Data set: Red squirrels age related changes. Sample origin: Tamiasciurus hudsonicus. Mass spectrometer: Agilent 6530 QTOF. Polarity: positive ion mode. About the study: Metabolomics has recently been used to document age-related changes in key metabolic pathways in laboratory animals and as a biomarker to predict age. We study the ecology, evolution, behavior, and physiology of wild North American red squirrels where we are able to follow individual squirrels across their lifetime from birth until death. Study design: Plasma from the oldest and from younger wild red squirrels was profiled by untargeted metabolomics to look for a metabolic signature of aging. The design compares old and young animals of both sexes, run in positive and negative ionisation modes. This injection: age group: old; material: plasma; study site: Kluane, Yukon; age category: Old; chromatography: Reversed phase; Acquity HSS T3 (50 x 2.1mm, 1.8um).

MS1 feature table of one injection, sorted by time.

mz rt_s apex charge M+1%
359.713 734 7.5e3 2 35
351.201 734 6.9e3 2 42
340.209 734 5.6e3 2 37
701.394 734 4.9e3 1 37
696.439 734 3.3e3 1 35
362.691 735 4.2e3 - -
433.242 735 9.6e3 1 19
411.260 735 4.0e3 1 28
428.286 736 6.9e3 - -
369.153 736 6.9e3 - -
209.116 736 5.7e3 1 15
253.144 737 2.8e3 - -
151.076 738 8.7e3 - -
249.112 739 4.9e3 - -
223.095 741 1.3e4 - -
183.102 741 4.4e3 - -
251.140 741 2.6e3 - -
197.117 743 3.2e3 - -
238.142 747 3.4e3 - -
319.118 747 5.2e3 1 21
188.165 747 5.0e3 1 16
155.107 748 6.4e3 - -
195.101 748 1.2e4 1 12
237.112 748 4.5e3 - -
126.086 749 2.7e3 - -
149.003 751 3.6e3 - -
184.991 753 4.4e3 - -
369.154 758 7.2e3 1 22
381.727 758 6.4e3 2 37
362.225 758 5.1e3 2 32
384.205 759 9.6e3 2 41
373.215 759 5.6e3 2 41
435.249 759 3.2e3 1 37
265.061 762 3.4e3 - -
200.164 765 2.6e3 - -
389.215 768 8.0e3 - -
384.259 768 5.8e3 1 23
327.201 769 2.9e3 - -
477.267 770 1.3e4 1 27
472.312 770 1.1e4 1 27
455.286 770 5.5e3 1 31
299.112 771 5.2e3 - -
175.112 772 7.6e3 1 19
369.153 776 6.1e3 1 21
171.138 777 4.0e3 - -
118.552 778 2.6e3 - -
157.122 780 4.8e3 - -
347.184 780 2.8e3 - -
139.111 780 4.0e3 - -
197.115 780 3.5e3 - -
406.218 781 7.1e3 2 36
403.740 781 6.5e3 2 32
395.227 781 4.1e3 2 40
384.236 781 3.6e3 2 48
184.991 781 4.8e3 - -
166.086 785 1.2e4 1 13
207.136 790 5.4e3 1 18
225.111 791 1.0e4 1 17
409.184 791 4.2e3 1 22
185.118 792 4.8e3 - -
139.965 796 3.2e3 - -
97.969 797 6.7e3 - -
166.087 799 1.6e4 1 14
521.294 801 1.7e4 1 26
516.339 801 1.2e4 1 26
499.312 801 6.9e3 1 26
425.753 801 4.5e3 2 47
181.122 801 3.4e3 1 17
203.104 802 2.8e3 1 22
406.249 802 2.7e3 2 43
417.239 802 2.7e3 2 39
399.164 804 8.4e3 1 20
428.286 804 1.0e4 1 22
433.241 805 1.1e4 1 22
371.229 805 4.3e3 1 21
422.129 807 1.4e4 2 58
258.111 807 1.3e4 1 20
423.124 807 6.3e3 2 42
184.991 810 4.6e3 - -
361.202 816 5.0e3 1 26
107.029 817 3.4e3 - -
121.099 819 3.2e3 - -
167.107 819 2.6e3 - -
365.122 820 7.1e3 1 20
447.768 820 4.1e3 2 39
450.244 820 4.0e3 2 51
195.102 821 8.2e3 1 12
236.072 822 1.6e4 - -
214.090 822 1.0e4 1 13
223.130 822 2.6e3 - -
267.157 823 5.2e3 - -
440.117 824 2.7e3 - -
151.076 824 1.4e4 1 12
339.091 824 1.2e4 1 21
380.117 824 1.1e4 - -
235.028 824 7.6e3 - -
190.563 824 7.0e3 2 28
139.019 824 6.0e3 - -
357.128 824 6.0e3 1 21
396.089 824 5.9e3 1 28
